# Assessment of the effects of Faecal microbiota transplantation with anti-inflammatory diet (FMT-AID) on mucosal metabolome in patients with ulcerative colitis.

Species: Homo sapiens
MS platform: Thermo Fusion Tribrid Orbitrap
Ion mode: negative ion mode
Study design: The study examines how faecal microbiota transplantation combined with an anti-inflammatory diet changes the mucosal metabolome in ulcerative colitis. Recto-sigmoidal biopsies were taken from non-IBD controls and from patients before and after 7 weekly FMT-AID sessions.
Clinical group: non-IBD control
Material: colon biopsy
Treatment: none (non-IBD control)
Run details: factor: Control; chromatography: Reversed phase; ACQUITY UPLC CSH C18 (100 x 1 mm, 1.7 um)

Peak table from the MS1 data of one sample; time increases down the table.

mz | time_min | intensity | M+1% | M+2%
322.1145 | 3.21 | 4.1e4 | - | -
194.0128 | 3.21 | 3.3e4 | - | -
286.0571 | 3.21 | 3.0e4 | - | -
312.1091 | 3.21 | 1.2e4 | - | -
611.1745 | 3.21 | 1.1e4 | - | -
611.1156 | 3.21 | 9.3e3 | - | -
153.0191 | 3.21 | 9.1e3 | - | -
444.0234 | 3.21 | 7.1e3 | - | -
406.0663 | 3.21 | 6.9e3 | - | -
254.9817 | 3.21 | 6.3e3 | - | -
218.0670 | 3.24 | 1.2e5 | 8 | -
303.0553 | 3.24 | 2.7e4 | - | -
199.0725 | 3.24 | 1.8e4 | - | -
322.0665 | 3.24 | 1.5e4 | - | -
242.1763 | 3.24 | 9.3e3 | - | -
326.0496 | 3.24 | 8.0e3 | - | -
233.9309 | 3.27 | 2.8e4 | - | -
302.0457 | 3.27 | 2.2e4 | - | -
261.8511 | 3.27 | 1.6e4 | - | -
656.1128 | 3.27 | 1.2e4 | - | -
232.1191 | 3.27 | 8.4e3 | - | -
240.8709 | 3.27 | 7.3e3 | - | -
303.9137 | 3.30 | 3.3e4 | - | -
365.8838 | 3.30 | 1.5e4 | - | -
440.0120 | 3.30 | 1.4e4 | - | -
419.9881 | 3.30 | 1.1e4 | - | -
372.9740 | 3.30 | 8.3e3 | - | -
254.9392 | 3.30 | 6.8e3 | - | -
211.0612 | 3.30 | 6.7e3 | - | -
133.9234 | 3.30 | 6.1e3 | - | -
213.8876 | 3.33 | 1.2e4 | - | -
343.0478 | 3.33 | 1.2e4 | - | -
208.9344 | 3.33 | 9.7e3 | - | -
165.0192 | 3.33 | 6.7e3 | - | -
451.1208 | 3.36 | 4.5e4 | 20 | -
91.0131 | 3.36 | 4.4e4 | - | -
89.0337 | 3.36 | 2.3e4 | - | -
441.0921 | 3.36 | 1.0e4 | - | -
201.1133 | 3.36 | 7.2e3 | - | -
264.1372 | 3.36 | 7.2e3 | - | -
267.0644 | 3.39 | 1.9e4 | - | -
418.9796 | 3.39 | 1.5e4 | - | -
259.1302 | 3.39 | 8.7e3 | - | -
155.0349 | 3.39 | 7.2e3 | - | -
342.0444 | 3.42 | 9.4e4 | - | -
418.0300 | 3.42 | 4.1e4 | - | -
173.5396 | 3.42 | 2.2e4 | - | -
404.0149 | 3.42 | 1.8e4 | - | -
479.9838 | 3.42 | 1.4e4 | - | -
219.0776 | 3.42 | 1.3e4 | - | -
202.0357 | 3.42 | 1.0e4 | - | -
163.8973 | 3.42 | 5.8e3 | - | -
535.1546 | 3.45 | 7.6e4 | 22 | -
411.9962 | 3.45 | 6.4e4 | - | -
397.0316 | 3.45 | 6.0e4 | - | -
268.0710 | 3.45 | 6.0e4 | - | -
403.0485 | 3.45 | 5.0e4 | - | -
387.0231 | 3.45 | 4.7e4 | - | -
350.0720 | 3.45 | 4.4e4 | - | -
328.0901 | 3.45 | 3.7e4 | - | -
385.0096 | 3.45 | 3.0e4 | - | -
380.0519 | 3.45 | 2.9e4 | - | -
365.0505 | 3.45 | 2.9e4 | - | -
366.9988 | 3.45 | 2.2e4 | - | -
357.1054 | 3.45 | 2.0e4 | - | -
465.0191 | 3.45 | 2.0e4 | - | -
557.1365 | 3.45 | 2.0e4 | - | -
325.0322 | 3.45 | 1.7e4 | - | -
550.1656 | 3.45 | 1.6e4 | - | -
313.0792 | 3.45 | 1.6e4 | - | -
345.0803 | 3.45 | 1.5e4 | - | -
240.0516 | 3.45 | 1.3e4 | - | -
318.0612 | 3.45 | 1.2e4 | - | -
471.0360 | 3.45 | 1.0e4 | - | -
422.0868 | 3.45 | 1.0e4 | - | -
221.0820 | 3.45 | 8.9e3 | - | -
427.0071 | 3.45 | 8.8e3 | - | -
402.0343 | 3.45 | 8.8e3 | - | -
412.0426 | 3.45 | 8.4e3 | - | -
66.7682 | 3.45 | 6.8e3 | - | -
232.9148 | 3.45 | 6.5e3 | - | -
90.9082 | 3.45 | 5.9e3 | - | -
267.1232 | 3.47 | 1.9e4 | - | -
461.9786 | 3.47 | 1.4e4 | - | -
328.1171 | 3.47 | 1.2e4 | - | -
343.0898 | 3.47 | 1.2e4 | - | -
560.2213 | 3.47 | 1.1e4 | - | -
355.1360 | 3.47 | 9.4e3 | - | -
102.9325 | 3.47 | 7.6e3 | - | -
155.0713 | 3.47 | 6.0e3 | - | -
205.0354 | 3.50 | 1.8e4 | - | -
383.1145 | 3.50 | 1.2e4 | - | -
198.0408 | 3.50 | 1.1e4 | - | -
244.1192 | 3.53 | 1.3e4 | - | -
392.0657 | 3.53 | 1.1e4 | - | -
412.0898 | 3.53 | 1.0e4 | - | -
144.0301 | 3.53 | 6.4e3 | - | -
112.9877 | 3.53 | 6.1e3 | - | -
202.1085 | 3.56 | 7.9e4 | 11 | -
360.1278 | 3.56 | 5.3e4 | 16 | -
390.1078 | 3.56 | 3.0e4 | - | -
345.0035 | 3.56 | 1.3e4 | - | -
410.0319 | 3.56 | 1.2e4 | - | -
96.9580 | 3.56 | 9.7e3 | - | -
391.0574 | 3.56 | 9.0e3 | - | -
380.0156 | 3.56 | 6.6e3 | - | -
428.1153 | 3.56 | 6.6e3 | - | -
240.9029 | 3.56 | 6.0e3 | - | -
306.9378 | 3.56 | 5.9e3 | - | -
290.0632 | 3.59 | 1.1e5 | 9 | -
227.0674 | 3.59 | 8.4e4 | - | -
202.0722 | 3.59 | 4.0e4 | - | -
324.0321 | 3.59 | 1.5e4 | - | -
116.9311 | 3.59 | 9.9e3 | - | -
288.1203 | 3.59 | 9.4e3 | - | -
265.8510 | 3.59 | 8.4e3 | - | -
376.0866 | 3.59 | 8.3e3 | - | -
286.9699 | 3.59 | 7.3e3 | - | -
112.0038 | 3.59 | 7.3e3 | - | -
263.0442 | 3.62 | 9.5e4 | 11 | 28
372.1067 | 3.62 | 3.7e4 | 16 | -
547.1199 | 3.62 | 3.6e4 | - | -
289.8856 | 3.62 | 1.1e4 | - | -
173.1183 | 3.62 | 9.0e3 | - | -
305.0182 | 3.62 | 7.9e3 | - | -
169.0506 | 3.62 | 6.6e3 | - | -
257.0781 | 3.62 | 6.2e3 | - | -
262.0757 | 3.65 | 2.3e4 | - | -
260.9164 | 3.65 | 1.4e4 | - | -
132.8677 | 3.65 | 7.8e3 | - | -
376.1364 | 3.68 | 2.6e4 | - | -
146.9232 | 3.68 | 2.3e4 | - | -
372.9015 | 3.68 | 1.1e4 | - | -
391.0163 | 3.68 | 9.4e3 | - | -
103.9200 | 3.68 | 5.8e3 | - | -
191.0561 | 3.71 | 9.9e4 | 8 | -
99.0086 | 3.71 | 5.3e4 | - | -
773.1982 | 3.71 | 2.6e4 | - | -
237.0882 | 3.71 | 2.3e4 | - | -
259.0437 | 3.71 | 1.8e4 | - | -
264.0628 | 3.71 | 1.4e4 | - | -
377.0410 | 3.71 | 1.3e4 | - | -
259.1301 | 3.71 | 7.5e3 | - | -
139.0148 | 3.71 | 7.2e3 | - | -
232.9148 | 3.71 | 6.8e3 | - | -
248.9190 | 3.71 | 6.0e3 | - | -
90.9939 | 3.74 | 4.0e4 | - | -
260.0236 | 3.74 | 2.5e4 | - | -
89.0151 | 3.74 | 2.1e4 | - | -
379.0567 | 3.74 | 1.9e4 | - | -
426.0224 | 3.74 | 1.8e4 | - | -
96.9494 | 3.74 | 1.1e4 | - | -
252.0879 | 3.74 | 9.5e3 | - | -
116.9144 | 3.74 | 8.5e3 | - | -
73.9704 | 3.74 | 7.8e3 | - | -
313.0923 | 3.74 | 7.4e3 | - | -
102.9334 | 3.74 | 7.2e3 | - | -
238.8915 | 3.74 | 7.1e3 | - | -
201.1132 | 3.74 | 6.7e3 | - | -
134.0471 | 3.77 | 6.1e4 | - | -
262.1298 | 3.77 | 5.0e4 | - | -
160.0614 | 3.77 | 3.5e4 | - | -
452.1244 | 3.77 | 3.2e4 | - | -
356.1214 | 3.77 | 2.1e4 | - | -
201.0670 | 3.77 | 2.0e4 | - | -
400.0798 | 3.77 | 1.7e4 | - | -
378.9186 | 3.77 | 1.5e4 | - | -
96.9621 | 3.77 | 1.3e4 | - | -
476.0653 | 3.77 | 1.0e4 | - | -
208.9344 | 3.77 | 1.0e4 | - | -
411.0122 | 3.77 | 9.6e3 | - | -
232.9446 | 3.77 | 8.1e3 | - | -
446.0033 | 3.77 | 7.3e3 | - | -
384.0328 | 3.80 | 3.3e4 | - | -
347.0400 | 3.80 | 1.7e4 | - | -
189.9315 | 3.80 | 1.2e4 | - | -
430.0383 | 3.80 | 1.0e4 | - | -
148.9187 | 3.80 | 1.0e4 | - | -
330.0469 | 3.80 | 9.9e3 | - | -
587.0301 | 3.80 | 9.7e3 | - | -
127.0035 | 3.80 | 7.0e3 | - | -
322.8870 | 3.80 | 6.2e3 | - | -
453.0758 | 3.83 | 9.6e4 | 14 | 8
91.0131 | 3.83 | 3.8e4 | - | -
317.0992 | 3.83 | 3.6e4 | - | -
266.0897 | 3.83 | 3.1e4 | - | -
332.0989 | 3.83 | 3.0e4 | - | -
127.0399 | 3.83 | 2.5e4 | - | -
187.1088 | 3.83 | 1.6e4 | - | -
449.1350 | 3.83 | 1.3e4 | - | -
363.0481 | 3.83 | 8.8e3 | - | -
267.0811 | 3.86 | 1.7e4 | - | -
237.0916 | 3.86 | 1.2e4 | - | -
475.0576 | 3.86 | 1.2e4 | - | -
460.0186 | 3.86 | 9.6e3 | - | -
237.9304 | 3.86 | 8.3e3 | - | -
188.0929 | 3.86 | 8.0e3 | - | -
162.0488 | 3.86 | 7.1e3 | - | -
89.0336 | 3.89 | 2.0e4 | - | -
413.1317 | 3.89 | 1.7e4 | - | -
